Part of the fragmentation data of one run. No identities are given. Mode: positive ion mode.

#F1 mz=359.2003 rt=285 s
strong (>30%): 359.2000
medium (5-30%): 319.2092 357.1357
weak (<5%): 105.0383 107.0552 123.0520 177.0665 313.0760 320.2171 357.2062

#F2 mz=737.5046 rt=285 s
strong (>30%): 737.5048
weak (<5%): 101.0278 123.0528 157.0512 183.1164 223.1510 359.2033 734.4186 735.3668 735.4237

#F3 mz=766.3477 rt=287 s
strong (>30%): 174.0323
medium (5-30%): 146.0338 175.0358 188.0859 191.0593 202.0302 261.1074 343.1533 407.1516 424.1817

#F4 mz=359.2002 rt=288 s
strong (>30%): 359.2007
medium (5-30%): 201.0934 275.1386 298.0795 311.1834 318.0823 357.2106 357.2500
weak (<5%): 95.0512 107.0548

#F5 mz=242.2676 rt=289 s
strong (>30%): 242.2673
medium (5-30%): 165.0466
weak (<5%): 84.9256 102.9404 127.0281 131.0524 155.0359 162.9485 197.1690 197.9799

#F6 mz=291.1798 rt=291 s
strong (>30%): 291.1790
medium (5-30%): 100.0452 123.9904 156.1133
weak (<5%): 107.0541 109.0709 128.9593 149.0043 203.0401 249.1717

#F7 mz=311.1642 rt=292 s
strong (>30%): 100.0438 116.0234 172.0929 311.1648
medium (5-30%): 72.0078 87.9874 156.1139
weak (<5%): 109.0713 157.1188 173.0941

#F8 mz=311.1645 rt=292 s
strong (>30%): 100.0442 116.0238 172.0924 311.1644
medium (5-30%): 72.0076 87.9883 156.1140
weak (<5%): 117.0272 133.0747 157.1159

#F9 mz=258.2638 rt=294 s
strong (>30%): 256.2840 258.2647
medium (5-30%): 240.2514
weak (<5%): 71.0489 86.0608 97.0300 149.0029 165.0630 198.2007 241.2540

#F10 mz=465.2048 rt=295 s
strong (>30%): 419.1710 435.1422 437.1834
medium (5-30%): 223.0943 365.1347 383.1430 401.1600 420.1718 438.1854 458.1608

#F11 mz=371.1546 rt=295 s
strong (>30%): 371.1535
medium (5-30%): 139.0453 255.2143
weak (<5%): 83.0511 91.0195 92.0234 151.0462 152.0458 256.2241 293.2004

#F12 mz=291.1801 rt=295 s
strong (>30%): 166.9621
medium (5-30%): 107.0207 121.0368 121.0720 131.0574 148.9875 167.9702 257.1253 275.1396 291.1843

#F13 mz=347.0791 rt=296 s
strong (>30%): 158.9542 243.0553 347.0795
medium (5-30%): 137.0539 156.1142 159.9617 179.1073 210.0731 255.2165 283.1313

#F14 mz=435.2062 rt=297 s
strong (>30%): 115.0455 146.9557 321.1323
medium (5-30%): 203.0248 221.0372 322.1356 387.2614 433.2869
weak (<5%): 116.0490 275.1377

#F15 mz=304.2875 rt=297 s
strong (>30%): 91.0210 212.2182 304.2874
medium (5-30%): 92.0243 213.2217
weak (<5%): 65.0007 148.9985 176.0470 214.2243

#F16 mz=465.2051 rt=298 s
strong (>30%): 105.0380 197.0757 301.1462 401.1606 419.1732 435.1456 437.1826
medium (5-30%): 302.1493 383.1501 438.1855

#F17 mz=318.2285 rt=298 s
strong (>30%): 127.0268 145.0388 155.0358
medium (5-30%): 103.0240 128.0338 143.0219 146.0434 156.0387 318.2301
weak (<5%): 119.0580

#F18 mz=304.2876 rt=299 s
strong (>30%): 91.0212 212.2182 304.2878
medium (5-30%): 92.0247 213.2218
weak (<5%): 148.9975

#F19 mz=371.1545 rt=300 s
strong (>30%): 371.1546
medium (5-30%): 91.0210 100.9399 136.8948
weak (<5%): 79.0191 109.0686 147.0889 170.9824 266.9848 302.9987

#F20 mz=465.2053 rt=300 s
strong (>30%): 383.1475 385.2859 401.1573 419.1715 437.1823
medium (5-30%): 100.0820 189.0056 386.2901 435.1419 463.2968

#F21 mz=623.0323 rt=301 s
strong (>30%): 540.0040 623.0319
medium (5-30%): 393.9637 413.9712 415.9649 455.9828 475.9891 477.9846 541.0075 558.0148

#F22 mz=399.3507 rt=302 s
strong (>30%): 296.2824
medium (5-30%): 297.2858
weak (<5%): 81.0350 95.0556 139.0503 149.1055 186.1333 298.2903 319.2286 397.1801

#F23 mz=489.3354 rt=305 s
strong (>30%): 489.3359
medium (5-30%): 177.0656 401.1601 419.1712
weak (<5%): 207.0793 365.1384 383.1488 402.1631 420.1748 437.1826

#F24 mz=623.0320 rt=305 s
strong (>30%): 540.0038 621.4192 623.0324
medium (5-30%): 331.9439 393.9637 415.9660 455.9816 475.9900 477.9857 558.0148

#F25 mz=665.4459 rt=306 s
strong (>30%): 665.4474
medium (5-30%): 662.4165 663.4299
weak (<5%): 123.0540 177.0677 207.0789 318.2283 371.1535 619.4055 663.3502

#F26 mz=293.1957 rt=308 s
strong (>30%): 138.9505 217.0057
medium (5-30%): 148.9986 183.0142 185.0289 218.0081
weak (<5%): 121.0719 135.0895 139.9531 174.9758

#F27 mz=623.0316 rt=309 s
strong (>30%): 540.0040 623.0316
medium (5-30%): 393.9644 413.9697 415.9655 455.9826 475.9895 477.9845 541.0071 558.0157

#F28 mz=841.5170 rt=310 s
strong (>30%): 101.0279 123.0518 183.1161 223.1515 249.1692 461.3202
medium (5-30%): 96.9966 161.0571 293.1980 443.3106

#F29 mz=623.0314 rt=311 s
strong (>30%): 540.0037 623.0317
medium (5-30%): 331.9431 393.9614 413.9695 455.9832 475.9890 477.9849 558.0150 620.3118

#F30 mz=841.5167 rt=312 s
strong (>30%): 96.9956 101.0281 123.0527 155.0826 157.0263 183.1165 223.1515 249.1677 461.3223
medium (5-30%): 411.2819

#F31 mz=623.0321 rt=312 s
strong (>30%): 477.9848 540.0044 623.0323
medium (5-30%): 393.9638 413.9694 415.9650 455.9833 475.9912 541.0070 558.0159

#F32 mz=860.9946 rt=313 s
strong (>30%): 96.9957 101.0282 157.0255 183.1164 185.0229 223.1512 249.0812 249.1692 859.4721 860.9914

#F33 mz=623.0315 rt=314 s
strong (>30%): 540.0043 623.0322
medium (5-30%): 393.9634 413.9712 415.9659 455.9824 475.9894 477.9846 541.0076 558.0154

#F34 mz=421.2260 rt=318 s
strong (>30%): 146.9564 321.1329 421.2262
medium (5-30%): 203.0247 221.0365 322.1364
weak (<5%): 141.0628 222.0406 323.1404 419.2354

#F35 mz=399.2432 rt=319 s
strong (>30%): 98.9523 142.9842 199.0528
medium (5-30%): 83.0500 95.0530 101.0643 124.9709 167.9701 299.1490 397.2821

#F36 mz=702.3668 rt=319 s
strong (>30%): 159.0675
medium (5-30%): 130.0378 160.0710 187.0652 188.0848 283.1670 311.1640 375.1618 392.1898 421.2263

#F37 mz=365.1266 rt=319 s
strong (>30%): 365.1271
medium (5-30%): 111.0123 243.0826 347.2445
weak (<5%): 104.9695 166.9600 238.2361 330.3061 363.1898 363.2356

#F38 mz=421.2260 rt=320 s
strong (>30%): 146.9561 221.0365 321.1321 421.2259
medium (5-30%): 203.0242 322.1360
weak (<5%): 141.0630 148.9977 222.0405 415.1767

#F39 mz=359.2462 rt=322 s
strong (>30%): 359.2444
medium (5-30%): 93.0368 177.0650 202.0470 287.1861
weak (<5%): 95.0526 109.0714 121.0714 156.0386 357.2327

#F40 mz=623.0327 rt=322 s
strong (>30%): 477.9861 540.0044 623.0327
medium (5-30%): 331.9433 393.9626 413.9721 415.9675 455.9827 475.9894 558.0147

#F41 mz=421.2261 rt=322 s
strong (>30%): 146.9565 221.0369 321.1329 419.2343 421.2274
medium (5-30%): 175.0251 379.1550 397.1647 415.1734 419.3074

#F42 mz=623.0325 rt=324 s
strong (>30%): 477.9842 540.0045 623.0325
medium (5-30%): 393.9636 413.9714 415.9650 455.9828 475.9903 541.0070 558.0150

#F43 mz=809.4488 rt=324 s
strong (>30%): 809.4513
medium (5-30%): 157.0245
weak (<5%): 96.9960 123.0527 139.0466 183.1179 185.0225 223.1526 249.1713 807.5319

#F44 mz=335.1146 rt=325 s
strong (>30%): 91.0215 335.1138
medium (5-30%): 92.0238 119.0569 240.2504 271.0688 333.2283
weak (<5%): 163.0499 186.1996 333.3042

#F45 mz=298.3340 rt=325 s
strong (>30%): 298.3345
medium (5-30%): 158.1660 186.2006
weak (<5%): 156.1490 159.1703 184.1862 187.2050 271.0711

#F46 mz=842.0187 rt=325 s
strong (>30%): 96.9963 101.0282 123.0515 129.0264 157.0255 183.1151 185.0237 223.1515 249.1687 838.5034

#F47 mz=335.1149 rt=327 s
strong (>30%): 91.0214 240.2516 335.1143
medium (5-30%): 92.0243 95.0522 117.0410 119.0594 165.0632 180.0424 333.2254

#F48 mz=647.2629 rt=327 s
strong (>30%): 335.1160 343.1384 644.4041
medium (5-30%): 177.0668 207.0792 336.1198 344.1409 345.1399 644.9089 645.4060

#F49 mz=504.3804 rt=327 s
strong (>30%): 295.1933 403.2549 433.1865 459.3216 460.3236
medium (5-30%): 177.1049 404.2605 415.1750 451.2021 501.2577

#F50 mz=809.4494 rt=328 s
strong (>30%): 809.4498
weak (<5%): 96.9960 123.0519 155.0814 157.0264 183.1166 185.0234 223.1533 343.1393 459.3194

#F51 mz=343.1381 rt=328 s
strong (>30%): 343.1382
medium (5-30%): 100.0439 156.1138 186.9884 243.0550
weak (<5%): 72.0083 137.0548 210.0730 244.0626 341.2556

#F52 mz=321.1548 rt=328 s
strong (>30%): 100.0439 156.1139
medium (5-30%): 72.0081 157.1175
weak (<5%): 81.0359 101.0487 105.0367 145.0731 275.1414 305.2861

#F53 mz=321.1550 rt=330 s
strong (>30%): 72.0080 100.0440 156.1139
weak (<5%): 101.0466 104.8841 135.0873 157.1174 158.1176 260.0313 271.0725

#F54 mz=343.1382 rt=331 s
strong (>30%): 343.1384
medium (5-30%): 100.0432 156.1138 186.9887 243.0559 341.2565
weak (<5%): 72.0080 95.0025 137.0555 150.0637

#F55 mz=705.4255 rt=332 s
strong (>30%): 705.4242
weak (<5%): 89.0259 133.0592 177.0908 291.2210 343.1375 383.1985 702.4176 702.9228 703.4248

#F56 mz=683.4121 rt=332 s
strong (>30%): 683.4109
weak (<5%): 89.0256 121.0360 133.0590 177.0905 247.1892 291.2198 680.4002 680.9040 681.4127

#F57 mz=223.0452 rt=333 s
strong (>30%): 190.9802 207.0128 208.9925
medium (5-30%): 150.9990 169.0115 191.9810 192.9783 208.0134 209.9926 210.9890

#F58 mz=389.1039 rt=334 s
strong (>30%): 223.0459 225.0251 299.0490
medium (5-30%): 149.0198 167.0322 207.0130 226.0258 227.0207 281.0376 300.0500

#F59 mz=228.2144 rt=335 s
strong (>30%): 228.2146
medium (5-30%): 88.0417 102.0601
weak (<5%): 71.0487 74.0246 100.0432 116.0766 130.0944 144.1140 158.1303

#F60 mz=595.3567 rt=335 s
strong (>30%): 595.3577
weak (<5%): 89.0264 133.0583 177.0897 291.2221 592.3494 592.8525 593.2823 593.3623

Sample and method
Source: Cyanobacteria
Instrument: maXis
Preparation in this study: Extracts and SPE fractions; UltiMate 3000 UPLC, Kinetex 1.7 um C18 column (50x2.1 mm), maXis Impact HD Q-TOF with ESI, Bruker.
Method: C18 reversed phase, ESI, maXis Q-TOF
Title: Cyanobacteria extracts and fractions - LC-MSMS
